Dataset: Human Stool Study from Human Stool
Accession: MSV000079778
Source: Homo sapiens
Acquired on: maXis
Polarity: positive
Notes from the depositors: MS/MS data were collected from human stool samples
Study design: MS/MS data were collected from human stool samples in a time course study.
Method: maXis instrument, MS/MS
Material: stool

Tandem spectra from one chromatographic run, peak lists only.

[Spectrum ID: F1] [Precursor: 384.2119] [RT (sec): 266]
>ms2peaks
105.0789  11; 120.0830  28; 121.0883  11; 124.9939  14; 131.9894  11; 133.0903  14; 136.0798  14; 137.9704  12
144.0815  14; 147.1203  23; 163.0763  14; 166.0920  14; 168.1008  13; 185.1022  10; 198.0395  11; 201.8649  11
208.0962  10; 240.1258  16; 241.1288  14; 249.0473  10; 252.0900  11; 261.1682  12; 269.1989  11; 275.1574  11
331.2233  14; 360.2533  11; 378.1116  11; 384.2107  100
//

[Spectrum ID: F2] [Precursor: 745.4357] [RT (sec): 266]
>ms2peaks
119.9980  2; 133.0872  4; 138.0585  2; 224.7806  2; 229.1287  3; 240.1411  2; 278.1761  3; 287.1287  3
306.0607  3; 313.1573  3; 329.0675  2; 381.1169  2; 382.1343  3; 387.1307  3; 404.1164  3; 407.0988  2
433.1097  3; 451.0933  3; 459.2085  3; 492.5375  3; 524.7077  3; 538.7064  3; 568.2582  3; 647.7355  3
666.2761  3; 743.2277  3; 743.3558  3; 745.4359  100
//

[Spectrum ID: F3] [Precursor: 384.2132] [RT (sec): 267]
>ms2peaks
120.0829  61; 136.0777  46; 147.0478  35; 148.0768  37; 150.0863  29; 164.1096  30; 165.0745  39; 167.0954  41
180.1039  30; 194.0846  48; 205.1345  35; 208.0990  32; 209.0523  37; 216.1381  29; 226.1266  64; 239.0951  28
240.1242  81; 241.1346  41; 245.0788  32; 246.0982  33; 258.1373  33; 262.0525  29; 267.0639  28; 269.0882  27
277.1074  28; 337.0704  34; 359.6760  28; 384.2120  100
//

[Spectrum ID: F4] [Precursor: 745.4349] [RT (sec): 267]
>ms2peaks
129.1098  5; 159.0788  5; 181.1028  7; 201.1230  5; 243.0052  5; 326.1787  5; 330.1721  6; 340.2016  8
373.0923  5; 379.1059  5; 389.1885  7; 413.2223  5; 415.1358  5; 424.3107  5; 437.6767  5; 454.1851  5
454.2232  5; 457.1553  5; 471.2134  5; 496.2639  5; 514.2878  5; 524.5898  5; 548.2101  6; 551.0669  5
560.6413  6; 565.2491  6; 724.3932  5; 745.4367  100
//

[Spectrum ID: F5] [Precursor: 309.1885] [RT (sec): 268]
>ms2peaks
119.0531  11; 126.0957  43; 126.1481  10; 133.0172  9; 136.0768  13; 138.0936  75; 138.1390  9; 140.1013  11
148.1159  15; 151.0575  9; 156.0055  9; 156.1470  9; 166.0903  100; 166.1190  18; 167.0929  18; 168.0928  9
184.1062  11; 194.1208  9; 199.0737  9; 220.0708  10; 223.1215  11; 224.1054  9; 247.1164  11; 263.1740  10
272.1266  12; 278.0974  12; 291.1765  16; 307.1701  10
//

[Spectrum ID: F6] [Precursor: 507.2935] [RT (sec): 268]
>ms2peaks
88.0961  19; 102.0565  19; 108.0620  16; 120.0849  100; 121.0861  25; 132.1082  17; 136.0788  21; 155.0867  22
167.0874  20; 173.1357  20; 201.1286  75; 202.1303  23; 227.1488  19; 229.1248  71; 230.1258  18; 230.1566  19
231.1143  27; 244.1133  21; 246.1299  22; 249.1340  29; 261.1453  20; 277.1216  16; 279.1790  86; 280.1796  18
393.1799  19; 442.1220  21; 476.1436  19; 491.2474  17
//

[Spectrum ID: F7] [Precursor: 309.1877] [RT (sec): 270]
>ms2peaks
95.0904  10; 101.0756  8; 120.0829  11; 124.0800  11; 126.0938  48; 127.0992  12; 138.0959  37; 146.0657  9
148.0800  19; 149.0853  8; 153.0455  10; 166.0912  100; 166.1295  12; 167.0947  12; 184.1023  10; 194.0050  8
198.0711  8; 210.1216  9; 233.1460  9; 236.0108  8; 247.1823  8; 261.1340  8; 263.0842  8; 263.1871  12
264.1104  8; 265.1420  8; 270.1075  8; 291.1772  17
//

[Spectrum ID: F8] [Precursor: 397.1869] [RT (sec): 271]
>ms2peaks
91.0579  4; 117.0730  7; 118.0697  20; 119.0695  5; 126.0963  6; 130.0688  6; 131.0768  5; 132.0866  4
136.0824  3; 144.0837  6; 146.1024  4; 150.0948  4; 162.0973  4; 164.0756  19; 190.0914  72; 191.0952  11
198.0981  4; 199.1002  3; 212.1114  9; 213.1126  9; 257.1146  3; 272.1350  100; 273.1400  17; 274.1427  5
301.1613  3; 351.1801  76; 352.1846  20; 397.1815  3
//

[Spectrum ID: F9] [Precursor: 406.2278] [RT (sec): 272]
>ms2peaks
114.0577  9; 120.0851  27; 121.0883  14; 128.1072  9; 130.0711  15; 133.0893  27; 136.0815  11; 150.0958  11
187.1456  13; 188.0943  13; 197.0375  11; 217.1117  13; 221.1163  9; 227.1034  17; 233.0757  16; 233.1644  11
241.1043  9; 277.1110  11; 281.1508  11; 283.1536  10; 286.1374  11; 317.6599  9; 333.0731  9; 388.1203  10
391.4837  11; 392.1722  16; 403.2049  11; 406.2272  100
//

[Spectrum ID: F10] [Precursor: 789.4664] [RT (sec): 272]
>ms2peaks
174.0920  5; 193.1091  4; 215.1490  6; 229.1433  5; 233.1644  5; 263.1479  6; 266.0849  4; 283.1176  4
283.1487  5; 299.1158  4; 309.2106  4; 320.1270  4; 343.0836  6; 345.1227  5; 360.1551  5; 413.1150  4
415.2591  5; 425.1933  4; 456.1973  6; 481.6777  4; 488.2087  4; 490.1696  4; 494.2363  4; 509.1998  4
519.1746  4; 526.1938  4; 685.7164  5; 789.4675  100
//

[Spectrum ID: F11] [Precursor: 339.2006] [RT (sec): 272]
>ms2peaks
122.0636  5; 124.0819  3; 126.0957  8; 136.0792  50; 137.0823  7; 140.0734  4; 156.1063  3; 164.0752  100
165.0790  9; 166.0884  4; 182.0864  13; 290.1663  3
//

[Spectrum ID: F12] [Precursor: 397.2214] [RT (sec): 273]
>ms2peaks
117.0693  5; 118.0677  5; 126.0947  6; 144.0831  4; 146.1001  5; 150.0963  4; 164.0721  4; 190.0916  24
191.0922  5; 212.1135  8; 213.1114  5; 226.1260  6; 272.1349  100; 273.1382  11; 303.1967  4; 351.1779  24
352.1828  9
//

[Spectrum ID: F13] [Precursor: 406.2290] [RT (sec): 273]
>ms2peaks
114.9724  25; 130.0933  20; 149.0576  20; 149.1340  20; 162.9817  19; 169.0850  19; 178.0881  19; 180.1055  26
180.9806  19; 181.1330  19; 185.0167  24; 190.1050  20; 191.1267  19; 201.1324  19; 215.1509  19; 218.1000  21
226.0652  19; 229.1345  30; 230.1662  25; 242.1457  21; 254.1565  19; 277.0921  26; 296.0708  20; 304.1354  23
339.2378  19; 392.1568  22; 404.2413  35; 406.2277  100
//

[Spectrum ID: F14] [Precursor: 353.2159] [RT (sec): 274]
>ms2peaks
110.0639  25; 117.0659  17; 120.0863  33; 121.1052  17; 127.1147  21; 136.0789  27; 138.0965  57; 140.0734  17
140.1111  57; 141.1121  26; 148.0775  20; 162.1023  17; 164.0764  30; 166.0880  29; 167.0647  20; 170.1234  100
171.1244  16; 176.9705  17; 184.1004  20; 187.0827  21; 205.1041  18; 210.1171  23; 279.1067  19; 310.1860  17
311.9044  17; 347.1436  17; 351.2539  17; 353.2200  24
//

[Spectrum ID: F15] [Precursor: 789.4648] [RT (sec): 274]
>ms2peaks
141.0538  17; 173.0880  34; 173.1321  16; 227.1903  17; 229.0337  17; 238.0830  17; 245.1161  19; 257.0165  17
300.1697  17; 300.1845  16; 317.1536  19; 362.1786  17; 366.0741  19; 366.4431  18; 368.2070  18; 402.1430  18
445.2465  21; 464.7196  16; 473.4678  18; 489.5142  21; 538.2104  19; 603.1934  16; 624.9349  16; 662.1966  19
664.3570  17; 673.1987  21; 787.2839  18; 789.4702  100
//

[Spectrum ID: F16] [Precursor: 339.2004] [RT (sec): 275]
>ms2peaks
126.0952  4; 136.0803  41; 137.0845  7; 164.0755  100; 165.0801  7; 182.0853  28; 321.1383  3
//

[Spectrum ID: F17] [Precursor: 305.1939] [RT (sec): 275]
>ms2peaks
78.9408  9; 95.0900  15; 108.0838  24; 110.0747  9; 120.0856  9; 121.0288  9; 121.0928  19; 124.0809  15
133.1003  9; 134.1028  10; 151.0238  9; 151.0678  9; 156.0855  9; 162.0944  10; 165.0235  9; 166.0912  12
180.1073  100; 181.1109  25; 185.1332  9; 224.8507  10; 226.0804  10; 229.1363  14; 233.8755  10; 243.0625  14
245.1759  14; 246.1776  11; 247.1756  9; 262.1635  12
//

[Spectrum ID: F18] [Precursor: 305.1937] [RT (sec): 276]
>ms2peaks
98.9845  8; 108.0863  13; 111.0507  9; 120.0839  23; 121.0922  12; 123.0093  8; 124.0808  25; 127.1014  7
138.0941  16; 139.1073  7; 149.0637  8; 151.0971  8; 162.0953  20; 166.0919  17; 168.1070  11; 176.1149  7
180.1060  100; 181.1144  14; 189.1429  8; 203.0626  7; 216.1056  8; 217.1560  8; 223.0599  8; 223.1549  8
232.1601  8; 245.1726  14; 246.1744  20; 260.0756  8
//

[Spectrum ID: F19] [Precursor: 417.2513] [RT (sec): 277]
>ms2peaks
102.0709  40; 130.0652  36; 132.0885  28; 133.0905  100; 136.0807  30; 137.0983  27; 144.0820  33; 157.1003  33
159.0943  64; 160.0981  46; 170.0607  29; 177.1143  80; 179.9580  28; 180.1066  48; 184.1136  34; 186.1406  26
200.1466  31; 211.0747  27; 211.1435  25; 230.1272  28; 231.0388  27; 231.1705  39; 238.0569  35; 272.1801  60
278.1248  28; 293.1064  45; 347.1747  30; 375.2107  26
//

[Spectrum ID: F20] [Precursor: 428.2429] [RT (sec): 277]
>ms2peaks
97.9175  5; 105.1162  5; 115.0962  5; 129.0766  4; 133.0887  6; 135.1028  5; 141.9122  4; 144.0811  7
157.1323  6; 162.9971  5; 177.1169  7; 204.1432  5; 219.1583  5; 233.0769  5; 241.1402  4; 250.0663  4
258.1621  4; 272.1012  4; 274.1775  5; 287.1519  4; 295.1042  5; 299.0612  6; 301.1686  4; 304.0264  5
375.1821  4; 425.7354  11; 426.2342  8; 428.2439  100
//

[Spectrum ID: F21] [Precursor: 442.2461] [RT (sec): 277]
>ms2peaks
116.0771  11; 120.0828  21; 129.1037  11; 130.0735  12; 136.0824  21; 137.0645  11; 149.0637  9; 150.0602  49
154.0914  14; 162.0961  16; 168.1045  20; 173.1324  10; 177.0558  11; 195.0827  9; 229.1633  10; 244.1464  11
248.1244  9; 281.1383  13; 284.1254  10; 293.1973  12; 299.1478  37; 301.1634  30; 302.1747  11; 305.0984  11
317.1588  100; 318.1620  12; 337.0833  12; 392.2239  11
//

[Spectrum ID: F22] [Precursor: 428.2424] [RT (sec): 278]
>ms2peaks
107.0530  10; 116.0805  6; 120.0874  15; 131.1193  6; 135.0589  6; 136.0841  8; 156.0829  7; 157.1394  9
161.0632  11; 169.9547  6; 175.0876  6; 177.1171  9; 180.1089  19; 199.1780  7; 208.0584  8; 213.1201  6
217.1413  7; 229.0468  6; 242.1026  7; 302.1525  7; 310.2068  6; 323.1968  6; 330.1270  8; 357.6799  6
364.1714  6; 425.2329  21; 426.2377  11; 428.2427  100
//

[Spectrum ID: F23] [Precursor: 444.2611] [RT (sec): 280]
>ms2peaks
122.0699  21; 136.0807  24; 150.0596  90; 152.0779  16; 154.0905  16; 155.0716  16; 164.0789  18; 166.0940  17
168.1064  50; 173.1372  21; 187.1142  19; 224.1150  18; 226.1240  16; 227.1226  17; 231.0974  16; 278.0689  20
283.1539  30; 299.1483  20; 300.1490  18; 301.1622  100; 301.2010  18; 302.1697  17; 317.1620  81; 318.1610  25
319.1427  17; 353.1201  16; 426.2576  14; 444.2565  33
//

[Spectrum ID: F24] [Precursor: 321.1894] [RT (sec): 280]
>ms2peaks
108.0839  100; 124.0788  17; 128.0918  18; 136.0807  27; 138.0953  35; 150.0588  22; 162.1028  16; 165.0543  19
166.0906  51; 168.1084  32; 180.1069  97; 180.1477  16; 196.1026  53; 205.0876  16; 214.0500  17; 218.1239  19
230.1232  22; 232.1031  53; 233.1492  24; 244.1438  23; 245.1713  20; 246.1779  16; 258.1147  20; 261.0547  17
276.1316  21; 276.1711  20; 303.1386  18; 321.1891  18
//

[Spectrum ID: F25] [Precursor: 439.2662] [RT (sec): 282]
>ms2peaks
108.0807  23; 120.0852  26; 126.0673  22; 133.0912  100; 134.0918  21; 144.0823  24; 150.0619  36; 162.0979  21
173.0750  19; 175.1143  20; 177.1145  74; 177.1414  18; 186.1050  22; 194.9366  18; 199.1032  24; 221.1414  16
222.0729  18; 225.1076  20; 233.1774  17; 246.1282  23; 261.1318  24; 275.1804  23; 282.1997  16; 286.1752  19
299.1519  29; 317.1618  58; 375.2098  19; 437.2534  20
//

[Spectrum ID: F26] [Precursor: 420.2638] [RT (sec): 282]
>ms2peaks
83.9926  10; 103.0581  14; 108.0836  19; 120.0855  10; 134.1021  15; 136.0776  10; 150.0948  21; 168.1063  59
169.0623  13; 180.1054  51; 193.1007  12; 194.1116  47; 249.1676  100; 250.1740  16; 258.0797  11; 269.0864  12
277.1652  49; 278.1445  11; 293.2003  12; 295.1730  61; 296.1817  19; 302.0324  10; 303.1778  24; 307.0762  13
321.1897  25; 345.1142  12; 374.2607  13; 420.2619  85
//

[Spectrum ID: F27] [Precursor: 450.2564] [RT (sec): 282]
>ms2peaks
120.0852  7; 133.0893  6; 134.0907  4; 136.0797  3; 143.1237  5; 144.0814  5; 159.0926  4; 171.1207  3
177.1177  5; 177.1747  3; 182.0878  4; 188.0764  11; 196.0963  4; 207.0579  4; 215.1488  3; 221.1479  4
233.0746  5; 243.1318  3; 291.1467  3; 305.1664  3; 326.1669  4; 371.6875  3; 391.1925  3; 447.2467  8
447.7496  9; 448.1510  3; 448.2525  5; 450.2572  100
//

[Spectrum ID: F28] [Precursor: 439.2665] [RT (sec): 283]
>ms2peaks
102.0750  21; 120.0853  33; 133.0905  100; 143.1347  16; 150.0587  21; 150.0935  18; 162.0965  29; 164.1160  17
177.1171  66; 196.1130  20; 216.0331  20; 217.1122  23; 221.1478  30; 228.1419  19; 247.0959  15; 259.1228  21
261.1375  16; 283.0701  17; 283.1080  19; 286.1519  17; 299.1010  19; 299.1453  23; 317.1611  38; 321.1924  18
343.1742  16; 359.2615  18; 375.2094  16; 419.2350  29
//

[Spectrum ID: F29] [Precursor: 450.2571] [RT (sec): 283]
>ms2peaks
120.0847  14; 129.1040  5; 136.0776  5; 146.0651  4; 159.0971  4; 166.0946  4; 173.1061  5; 177.1168  5
180.1078  7; 188.0794  4; 189.0433  4; 190.0915  5; 207.0526  4; 219.1551  11; 221.1418  5; 233.0764  6
246.0814  4; 262.1319  5; 273.1057  4; 296.1348  5; 321.1212  7; 340.2215  4; 341.2442  4; 359.1259  4
447.2459  7; 447.7434  5; 448.2628  8; 450.2565  100
//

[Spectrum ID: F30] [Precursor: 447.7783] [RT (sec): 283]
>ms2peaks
120.0858  33; 133.0894  92; 144.0816  42; 166.0949  50; 177.1163  100; 180.1093  33; 183.1528  47; 191.0821  48
210.1181  31; 214.1062  31; 218.1031  53; 221.1362  37; 229.1512  36; 233.0755  52; 239.0478  32; 251.0857  40
262.1309  39; 277.1017  31; 302.1647  29; 303.1167  29; 315.1118  28; 321.1291  31; 345.0981  35; 361.1557  33
403.2043  32; 425.2350  39; 430.3456  28; 432.1626  29
//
